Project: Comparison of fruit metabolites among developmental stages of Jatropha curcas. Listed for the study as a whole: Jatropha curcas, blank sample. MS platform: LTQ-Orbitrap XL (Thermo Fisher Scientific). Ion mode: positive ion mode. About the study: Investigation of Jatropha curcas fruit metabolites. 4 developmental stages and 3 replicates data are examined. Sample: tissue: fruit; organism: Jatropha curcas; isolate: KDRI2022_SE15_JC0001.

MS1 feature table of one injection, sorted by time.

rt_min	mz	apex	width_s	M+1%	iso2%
15.17	163.096	9.3e4	8	-	-
15.17	491.082	9.0e4	10	-	-
15.20	611.139	2.8e5	9	24	-
15.20	247.129	1.7e5	10	-	-
15.20	261.144	1.6e5	8	-	-
15.20	279.134	1.2e5	10	-	-
15.20	499.071	6.0e4	35	-	-
15.23	915.198	2.8e5	8	49	16
15.23	298.149	1.7e5	8	-	-
15.23	346.197	9.9e4	10	-	-
15.23	179.013	6.7e4	64	-	-
15.23	440.076	6.5e4	19	-	-
15.23	306.166	6.5e4	8	-	-
15.26	370.113	5.0e5	19	16	-
15.26	260.160	4.1e5	10	13	-
15.26	223.108	8.0e4	8	-	-
15.26	334.092	7.1e4	10	-	-
15.26	364.123	6.5e4	8	-	-
15.26	344.181	6.1e4	15	-	-
15.29	242.084	2.1e5	8	-	-
15.29	318.166	7.0e4	8	-	-
15.33	326.144	1.2e5	10	-	-
15.33	540.192	1.1e5	10	-	-
15.33	1045.261	7.8e4	12	58	-
15.36	595.144	2.8e5	10	30	-
15.36	816.219	2.4e5	10	34	-
15.36	130.008	2.3e5	68	-	-
15.36	281.149	1.6e5	8	-	-
15.36	637.139	1.2e5	10	30	-
15.36	307.138	1.2e5	10	-	-
15.36	467.082	9.4e4	10	-	-
15.36	799.192	8.3e4	12	40	-
15.39	836.115	3.0e5	51	35	12
15.39	485.092	2.9e5	10	19	-
15.39	746.235	6.2e4	8	-	-
15.42	312.165	7.7e4	8	-	-
15.42	181.053	7.0e4	8	-	-
15.42	276.108	6.9e4	10	-	-
15.42	392.155	6.9e4	8	-	-
15.42	288.192	6.2e4	8	-	-
15.45	360.132	4.0e5	10	15	-
15.45	177.034	3.8e5	15	-	-
15.48	189.123	5.2e5	10	-	-
15.48	233.150	4.9e5	10	-	-
15.48	350.144	1.7e5	10	-	-
15.48	549.192	1.4e5	10	17	-
15.48	171.065	9.2e4	11	-	-
15.52	778.240	4.1e5	10	31	-
15.52	743.203	3.4e5	9	28	-
15.55	244.040	2.7e5	11	-	-
15.55	333.648	1.7e5	7	-	-
15.55	263.070	1.6e5	9	-	-
15.55	307.060	1.1e5	9	-	-
15.55	221.024	8.1e4	11	-	-
15.55	262.050	7.0e4	9	-	-
15.55	144.066	6.1e4	20	-	-
15.58	115.039	1.1e5	11	-	-
15.58	387.130	9.2e4	10	-	-
15.58	658.156	5.9e4	9	-	-
15.61	190.050	5.1e5	7	9	-
15.61	415.171	3.4e5	12	18	-
15.61	526.113	3.3e5	10	25	-
15.61	389.087	2.5e5	8	38	-
15.61	208.055	1.7e5	7	-	-
15.61	208.065	1.7e5	10	-	-
15.61	994.968	1.6e5	12	106	-
15.61	573.640	1.6e5	6	37	-
15.61	208.064	1.5e5	12	-	-
15.61	506.187	1.5e5	8	25	-
15.61	751.198	1.0e5	6	79	-
15.61	387.149	1.0e5	12	-	-
15.61	758.192	8.9e4	6	74	-
15.61	733.167	5.9e4	7	-	-
15.64	532.166	4.9e5	8	26	-
15.64	763.178	4.6e5	10	37	9
15.64	408.069	3.6e5	10	14	5
15.64	225.047	2.6e5	14	37	-
15.64	370.113	1.8e5	10	14	-
15.64	162.055	1.4e5	10	13	-
15.64	978.387	1.4e5	10	35	-
15.64	601.124	1.2e5	10	40	-
15.64	415.114	1.1e5	6	-	-
15.64	1125.352	9.5e4	6	-	-
15.64	212.520	7.9e4	16	-	-
15.64	935.752	7.6e4	6	49	-
15.64	204.534	7.1e4	8	-	-
15.64	727.208	6.7e4	8	33	-
15.64	414.077	6.5e4	12	-	-
15.66	440.077	3.7e5	12	18	-
15.66	394.071	2.7e5	12	18	-
15.66	208.056	1.5e5	10	-	-
15.66	524.098	1.0e5	8	-	-
15.66	217.058	8.1e4	12	-	-
15.66	481.204	7.8e4	8	-	-
15.66	233.033	7.0e4	12	-	-
15.69	242.024	7.2e4	14	-	-
15.72	850.131	2.9e5	13	39	10
15.72	801.078	1.6e5	65	38	-
15.72	304.187	6.4e4	8	-	-
15.75	315.071	2.7e5	10	-	-
15.75	231.170	1.9e5	8	-	-
15.75	502.119	1.0e5	10	-	-
15.78	247.129	4.4e5	8	9	-
15.78	229.155	4.3e5	21	14	-
15.78	549.192	1.0e5	10	31	-
15.78	204.027	8.5e4	62	-	-
15.78	224.078	8.4e4	10	-	-
15.82	332.134	2.6e5	10	14	-
15.82	243.134	1.7e5	10	-	-
15.82	837.119	9.9e4	60	30	-
15.82	704.185	7.9e4	10	-	-
15.82	375.187	7.2e4	10	-	-
15.85	899.203	1.0e5	10	63	-
15.85	246.145	6.6e4	8	-	-
15.85	167.013	5.8e4	92	-	-
15.88	173.081	8.8e4	10	-	-
15.88	191.091	7.5e4	10	-	-
15.88	125.986	6.5e4	62	-	-
15.88	670.161	6.2e4	14	-	-
15.92	307.081	4.2e5	10	14	-
15.92	271.060	2.4e5	10	-	-
15.92	741.202	1.2e5	10	31	-
15.92	359.034	7.8e4	8	-	-
15.92	139.039	7.4e4	10	-	-
15.92	276.155	6.5e4	10	-	-
15.95	346.197	8.5e4	10	-	-
15.95	151.039	7.2e4	10	-	-
15.98	761.213	4.5e5	12	38	11
15.98	743.203	1.8e5	12	29	-
15.98	453.139	1.4e5	8	24	-
15.98	778.240	1.2e5	12	27	-
16.02	143.040	1.1e5	175	-	-
16.02	185.117	7.9e4	16	-	-
16.02	179.013	6.6e4	163	-	-
16.05	177.034	3.6e5	20	-	-
16.05	595.144	2.8e5	10	36	-
16.08	342.202	1.5e5	8	-	-
16.08	201.993	7.3e4	118	-	-
16.11	435.713	1.7e5	8	42	-
16.11	218.060	1.3e5	212	7	-
16.11	113.060	8.6e4	10	-	-
16.11	234.135	8.3e4	11	-	-
16.11	411.700	6.0e4	29	-	-
16.11	288.191	5.8e4	10	-	-
16.14	510.194	3.8e5	13	21	-
16.14	1029.266	1.1e5	10	60	-
16.14	159.006	7.3e4	211	-	-
16.18	664.171	1.1e5	8	34	-
16.18	318.166	8.1e4	8	-	-
16.18	348.176	7.9e4	10	-	-
16.18	145.086	7.5e4	15	-	-
16.21	467.082	3.1e5	10	22	-
16.21	247.129	1.1e5	10	-	-
16.21	485.092	1.0e5	10	-	-
16.21	445.265	8.1e4	8	-	-
16.21	280.129	6.5e4	8	-	-
16.24	261.131	1.6e5	8	-	-
16.24	270.191	1.2e5	8	-	-
16.24	315.071	1.1e5	10	-	-
16.24	281.099	9.7e4	8	-	-
16.24	787.098	9.3e4	13	41	-
16.24	370.170	8.5e4	8	-	-
16.24	277.104	8.0e4	8	-	-
16.24	482.129	7.2e4	8	-	-
16.27	392.148	9.2e4	10	-	-
16.31	899.203	2.0e5	11	46	-
16.31	773.213	1.2e5	8	-	-
16.34	231.170	2.5e5	9	12	-
16.34	512.750	1.9e5	11	40	-
16.34	139.039	9.8e4	6	-	-
16.34	289.070	8.0e4	9	-	-
16.34	182.985	6.4e4	60	-	-
16.37	595.213	1.6e5	9	28	-
16.37	337.150	6.6e4	7	-	-
16.37	772.186	5.8e4	7	-	-
16.40	741.202	2.1e5	10	32	8
16.40	540.171	8.5e4	8	-	-
16.40	1029.266	7.5e4	10	53	-
16.43	177.034	3.4e5	34	-	-
16.43	816.219	8.3e4	12	35	-
16.43	122.096	7.8e4	10	-	-
16.46	629.171	3.9e5	10	29	5
16.46	373.113	3.1e5	12	15	-
16.46	253.118	2.5e5	10	-	-
16.46	611.160	2.3e5	12	33	-
16.46	474.173	2.2e5	8	-	-
16.46	449.108	1.1e5	10	-	-
16.46	646.197	1.1e5	10	28	-
16.46	323.040	9.8e4	10	-	-
16.46	551.853	7.1e4	43	-	-
16.46	916.251	6.9e4	8	-	-
16.50	361.113	1.6e5	10	-	-
16.50	199.060	1.1e5	10	-	-
16.50	431.076	7.6e4	10	-	-
16.50	385.071	7.0e4	8	-	-
16.50	220.547	7.0e4	8	-	-
16.50	383.095	6.3e4	10	-	-
16.53	596.154	2.8e5	10	31	-
16.53	346.132	2.2e5	10	-	-
16.53	628.187	2.2e5	8	29	-
